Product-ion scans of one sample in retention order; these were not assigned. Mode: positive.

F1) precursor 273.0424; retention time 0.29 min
90.9767	18
122.9903	14
141.0010	11
150.9855	37
165.0009	78
168.9962	17
171.0417	31
179.0165	32
183.0115	33
195.0116	22
205.0048	14
205.0688	507
206.0555	36
206.0726	13
223.0662	32
225.0459	19
227.0510	83
241.0325	97
245.0471	65
259.0429	16
273.0429	999

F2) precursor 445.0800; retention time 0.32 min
80.9480	23
205.0710	22
213.0446	45
223.0670	20
251.0610	51
257.0355	29
263.0145	31
287.0455	57
301.0613	32
305.0562	133
306.0580	21
319.0721	62
331.0740	20
399.1349	30
409.1046	999
410.1062	184

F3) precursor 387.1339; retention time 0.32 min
101.0084	44
119.0190	54
139.0238	20
143.0190	41
145.0346	14
157.0347	108
158.0363	8
161.0296	15
163.0451	23
171.0500	8
175.0452	33
205.0544	56
205.0685	173
206.0554	11
223.0665	356
224.0680	38
241.0771	35
265.0766	141
266.0792	18
277.0760	12
279.0921	137
280.0938	17
291.0921	8
387.1350	999

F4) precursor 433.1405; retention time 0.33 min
119.0190	30
143.0188	22
157.0347	52
175.0453	21
205.0557	67
223.0665	230
224.0686	25
241.0770	30
251.0611	551
252.0629	58
265.0764	77
279.0922	77
387.1350	999
388.1372	143

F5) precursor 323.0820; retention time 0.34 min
101.0084	45
119.0190	127
133.0346	53
136.0618	22
143.0190	65
145.0347	36
157.0347	165
161.0295	64
163.0453	35
175.0453	122
187.0453	35
201.0610	39
205.0558	191
206.0562	27
211.0453	37
217.0560	48
223.0665	999
224.0683	84
225.0461	75
241.0768	116
247.0150	20
277.0759	62
279.0921	92
286.0132	22
294.0421	97
295.0141	24
295.0375	83
295.0869	84
305.0710	107
323.0821	264

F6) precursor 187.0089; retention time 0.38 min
68.9825	116
72.0811	85
86.9928	357
91.0241	34
100.0244	30
101.0084	64
105.0033	999
106.0040	55
119.0190	708
120.0198	45
123.0138	221
127.0866	33
128.0192	47
131.0189	30
133.0346	79
137.0296	156
142.0863	61
146.0299	32
151.0454	38
159.0139	90
161.0297	68
177.0245	82
187.0088	333

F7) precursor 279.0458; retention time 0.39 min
91.0240	58
100.0243	52
109.0346	20
119.0190	22
131.0189	29
133.0347	46
151.0454	22
161.0296	142
168.9981	61
170.0299	23
177.0245	90
179.0406	27
187.0088	410
188.0104	31
195.0351	35
196.0090	133
205.0195	999
206.0209	76
210.0249	22
214.0193	34
223.0301	274
224.0324	20
228.0355	260
229.0373	29
256.0309	35
256.9810	28

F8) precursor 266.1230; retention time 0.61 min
68.9976	51
73.0289	49
98.9756	48
157.0139	47
161.0298	64
179.0341	163
180.0380	57
181.0133	57
187.0082	88
190.9888	89
191.9900	76
192.9871	57
195.0290	50
200.9729	88
201.0240	58
201.9748	123
202.9703	92
205.0195	184
206.0192	83
218.9839	611
219.0339	189
219.9849	999
220.0347	127
220.9815	729
221.0437	63
225.0249	48
237.0411	98
238.0439	74
239.0186	55
239.0435	116
242.0509	109
243.0006	80
243.0549	105
244.0491	79
247.0243	89
248.0276	46

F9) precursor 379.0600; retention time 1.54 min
74.0716	83
116.0705	71
125.9368	55
141.0165	85
239.0532	71
247.0228	60
261.0363	219
265.8210	56
279.0487	83
285.0250	90
319.0436	92
361.0489	65
379.0645	999

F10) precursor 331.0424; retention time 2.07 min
86.0967	135
146.0234	64
163.0041	57
241.2160	68
249.0040	69
271.0204	82
281.0295	201
331.0425	999

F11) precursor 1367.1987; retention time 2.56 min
57.0648	26
68.9974	51
127.0391	163
141.0183	51
153.0189	59
177.0177	40
179.0355	47
203.0341	149
205.0131	65
219.0290	80
231.0289	999
232.0367	366
233.0439	226
234.0518	137
245.0437	65
247.0242	543
248.0317	375
249.0394	190
250.0462	78
256.8872	43
263.0175	53
271.0249	79
285.0402	73
287.0180	51
299.0533	54
337.0328	184
338.0421	60
339.0499	61
353.0277	64
354.0363	51
355.0446	197
356.0527	204
357.0606	395
478.0416	43
810.4033	41

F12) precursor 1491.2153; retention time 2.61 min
127.0392	245
141.0183	114
163.0389	84
165.0184	89
179.0340	142
193.0133	82
203.0341	115
205.0141	67
216.0424	84
219.0287	131
231.0291	999
232.0365	485
233.0449	290
234.0514	83
245.0448	83
247.0237	549
248.0316	355
249.0397	267
250.0475	195
259.0238	83
261.0399	101
263.0183	78
271.0234	107
273.0398	84
285.0390	100
301.0352	71
337.0349	204
338.0417	94
353.0298	85
354.0368	70
355.0451	151
356.0538	192
357.0612	401
371.0399	79
372.0474	105
447.3465	76

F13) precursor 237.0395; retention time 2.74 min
87.0440	72
91.0537	57
98.9756	59
126.0720	57
140.9368	54
159.1176	114
164.0734	63
177.1282	106
191.1034	66
214.1251	73
237.0396	999

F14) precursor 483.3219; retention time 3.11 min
141.0543	59
145.1014	88
169.1011	75
187.1118	77
187.1486	124
229.1589	228
300.6730	63
321.2064	75
483.3224	999

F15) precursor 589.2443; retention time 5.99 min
141.9839	54
306.9515	64
337.3778	55
457.2348	67
458.2404	95
485.2325	108
513.2249	129
589.2437	999

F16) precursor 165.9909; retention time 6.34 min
69.0337	31
83.0604	28
84.0445	702
84.9458	110
102.9564	161
107.0601	26
115.9641	216
116.9720	184
124.0507	36
124.0870	999
125.0724	163
125.0812	173
125.0899	23
125.9723	121
126.0663	99
133.9748	43
142.9664	43
148.0764	29
148.0872	172
149.0711	168
150.0662	21

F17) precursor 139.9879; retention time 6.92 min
56.0500	42
57.9352	128
98.9613	89
99.0554	36
116.9720	999
117.9808	37
139.9880	144

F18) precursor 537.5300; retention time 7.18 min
281.2946	326
282.2785	999
283.2832	92
299.3048	225
537.5368	38

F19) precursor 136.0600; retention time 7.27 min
63.0267	79
68.0499	43
69.9207	30
73.0287	79
89.8817	33
91.0013	48
91.0542	42
109.0762	34
136.0619	999

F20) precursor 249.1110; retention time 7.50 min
56.9155	22
81.0701	40
124.0870	163
131.0216	26
148.0865	32
150.9258	24
162.0428	999
190.0977	107
207.1239	59

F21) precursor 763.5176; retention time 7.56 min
59.0608	384
60.0448	108
101.0710	999

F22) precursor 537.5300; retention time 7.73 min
69.9087	38
104.0169	32
117.9156	35
163.0884	39
281.2948	334
282.2784	999
283.2829	62
299.3051	171
349.0387	42
418.7315	42

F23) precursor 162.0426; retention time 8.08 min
90.9766	119
94.0650	18
97.9999	35
121.0161	838
121.0757	82
121.0883	19
122.0708	40
122.0839	37
135.0916	26
139.0267	888
140.0302	18
140.0826	19
162.0429	999

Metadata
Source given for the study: environmental samples
Instrument: Q Exactive
Preparation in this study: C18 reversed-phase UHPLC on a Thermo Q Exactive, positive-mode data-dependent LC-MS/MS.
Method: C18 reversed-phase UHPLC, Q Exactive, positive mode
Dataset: EMP 500 Metabolomics
Keywords: EMP500, Earth Microbiome Project, Metabolomics
